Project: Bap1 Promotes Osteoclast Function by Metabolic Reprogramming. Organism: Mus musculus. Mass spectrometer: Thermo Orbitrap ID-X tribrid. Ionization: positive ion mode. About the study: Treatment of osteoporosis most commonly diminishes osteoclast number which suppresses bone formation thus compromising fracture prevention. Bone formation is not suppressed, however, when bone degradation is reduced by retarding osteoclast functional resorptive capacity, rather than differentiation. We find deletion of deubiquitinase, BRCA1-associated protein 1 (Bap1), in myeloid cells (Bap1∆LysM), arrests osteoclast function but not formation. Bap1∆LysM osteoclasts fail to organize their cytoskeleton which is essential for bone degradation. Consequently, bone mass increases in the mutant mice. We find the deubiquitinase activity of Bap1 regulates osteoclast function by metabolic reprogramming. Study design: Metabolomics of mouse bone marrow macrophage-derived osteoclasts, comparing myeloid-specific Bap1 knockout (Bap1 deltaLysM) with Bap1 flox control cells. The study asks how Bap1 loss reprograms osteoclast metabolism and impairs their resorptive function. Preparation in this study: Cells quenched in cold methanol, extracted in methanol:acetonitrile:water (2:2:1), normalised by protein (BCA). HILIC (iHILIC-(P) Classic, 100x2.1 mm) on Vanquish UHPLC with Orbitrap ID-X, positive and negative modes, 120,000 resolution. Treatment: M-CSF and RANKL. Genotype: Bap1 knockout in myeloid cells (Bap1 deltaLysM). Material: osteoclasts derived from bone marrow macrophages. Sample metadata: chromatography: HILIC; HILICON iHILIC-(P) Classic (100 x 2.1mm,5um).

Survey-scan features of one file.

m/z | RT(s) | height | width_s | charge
556.304 | 66 | 4.9e5 | 8 | -
818.606 | 66 | 4.6e5 | 8 | 1
854.569 | 66 | 3.8e5 | 8 | -
856.584 | 66 | 3.5e5 | 10 | 1
764.558 | 66 | 3.2e5 | 13 | 1
780.590 | 66 | 2.3e5 | 13 | 1
862.631 | 66 | 2.0e5 | 8 | -
822.601 | 66 | 1.8e5 | 12 | -
822.636 | 66 | 1.7e5 | 10 | -
782.569 | 68 | 1.4e7 | 12 | 1
732.554 | 68 | 1.3e7 | 10 | 1
760.585 | 68 | 1.0e7 | 12 | 1
758.570 | 68 | 8.3e6 | 12 | 1
786.600 | 68 | 5.3e6 | 10 | 1
780.554 | 68 | 3.4e6 | 12 | 1
746.570 | 68 | 1.8e6 | 10 | 1
756.554 | 68 | 1.5e6 | 12 | 1
718.538 | 68 | 1.2e6 | 10 | 1
754.538 | 68 | 1.1e6 | 10 | 1
720.554 | 68 | 9.2e5 | 8 | 1
240.181 | 68 | 8.7e5 | 8 | -
744.554 | 68 | 8.0e5 | 17 | 1
772.585 | 68 | 7.7e5 | 15 | 1
746.606 | 68 | 7.0e5 | 12 | 1
744.591 | 68 | 5.6e5 | 10 | 1
718.575 | 68 | 5.0e5 | 10 | 1
778.538 | 68 | 5.0e5 | 13 | 1
86.952 | 68 | 3.7e5 | 7 | -
728.523 | 68 | 3.4e5 | 8 | 1
81.395 | 68 | 3.3e5 | 8 | -
406.244 | 68 | 2.8e5 | 8 | -
770.569 | 68 | 2.8e5 | 10 | 1
702.507 | 68 | 2.7e5 | 10 | 1
84.509 | 68 | 2.6e5 | 8 | -
838.629 | 68 | 2.4e5 | 10 | 1
89.842 | 68 | 2.3e5 | 8 | -
740.559 | 68 | 2.0e5 | 10 | 1
820.584 | 68 | 1.9e5 | 13 | 1
84.285 | 68 | 1.8e5 | 8 | -
772.620 | 68 | 1.7e5 | 8 | 1
508.303 | 68 | 1.7e5 | 7 | -
706.538 | 70 | 4.0e6 | 10 | 1
730.539 | 70 | 2.7e6 | 10 | 1
704.523 | 70 | 2.3e6 | 10 | 1
678.507 | 70 | 7.9e5 | 10 | 1
284.207 | 70 | 5.1e5 | 8 | -
692.523 | 70 | 4.6e5 | 8 | 1
223.154 | 70 | 3.3e5 | 8 | -
251.185 | 70 | 2.9e5 | 8 | -
716.559 | 70 | 2.1e5 | 10 | 1
267.180 | 70 | 2.0e5 | 7 | -
528.309 | 71 | 2.0e6 | 8 | 1
526.293 | 71 | 1.2e6 | 8 | 1
558.437 | 71 | 4.9e5 | 8 | 1
530.324 | 71 | 4.4e5 | 8 | 1
504.309 | 71 | 4.4e5 | 7 | -
171.149 | 71 | 4.3e5 | 7 | -
564.359 | 71 | 4.1e5 | 7 | -
650.440 | 71 | 3.5e5 | 10 | -
676.455 | 71 | 1.9e5 | 8 | -
253.165 | 71 | 1.8e5 | 7 | -
652.412 | 71 | 1.7e5 | 8 | -
193.143 | 73 | 1.0e7 | 7 | 1
502.293 | 73 | 7.4e6 | 7 | 1
703.575 | 73 | 2.8e6 | 8 | 1
701.560 | 73 | 1.5e6 | 8 | 1
482.324 | 73 | 1.4e6 | 8 | 1
480.309 | 73 | 1.4e6 | 8 | 1
438.298 | 73 | 7.9e5 | 8 | 1
572.335 | 73 | 7.3e5 | 8 | 1
210.170 | 73 | 7.3e5 | 7 | -
675.544 | 73 | 5.9e5 | 8 | 1
500.277 | 73 | 5.8e5 | 7 | 1
352.233 | 73 | 5.4e5 | 8 | -
476.307 | 73 | 4.5e5 | 7 | -
175.133 | 73 | 4.0e5 | 7 | -
432.280 | 73 | 3.8e5 | 7 | -
464.314 | 73 | 3.7e5 | 7 | -
689.560 | 73 | 3.4e5 | 8 | 1
594.377 | 73 | 2.6e5 | 8 | -
209.138 | 73 | 2.5e5 | 8 | -
478.293 | 73 | 2.5e5 | 7 | -
460.382 | 73 | 2.4e5 | 7 | -
622.408 | 73 | 2.3e5 | 8 | -
120.081 | 73 | 2.0e5 | 7 | -
290.284 | 73 | 2.0e5 | 7 | -
290.269 | 75 | 1.4e6 | 7 | 1
454.293 | 75 | 1.1e6 | 8 | 1
258.279 | 75 | 5.9e5 | 7 | -
344.228 | 75 | 4.2e5 | 7 | -
388.254 | 75 | 3.5e5 | 7 | -
452.277 | 75 | 2.6e5 | 7 | -
164.074 | 75 | 2.3e5 | 7 | -
217.155 | 75 | 1.9e5 | 7 | -
426.358 | 77 | 1.9e6 | 7 | 1
300.202 | 77 | 1.0e6 | 7 | 1
334.295 | 77 | 9.9e5 | 7 | 1
283.175 | 77 | 9.9e5 | 7 | -
570.356 | 77 | 6.9e5 | 8 | 1
156.138 | 77 | 5.2e5 | 7 | -
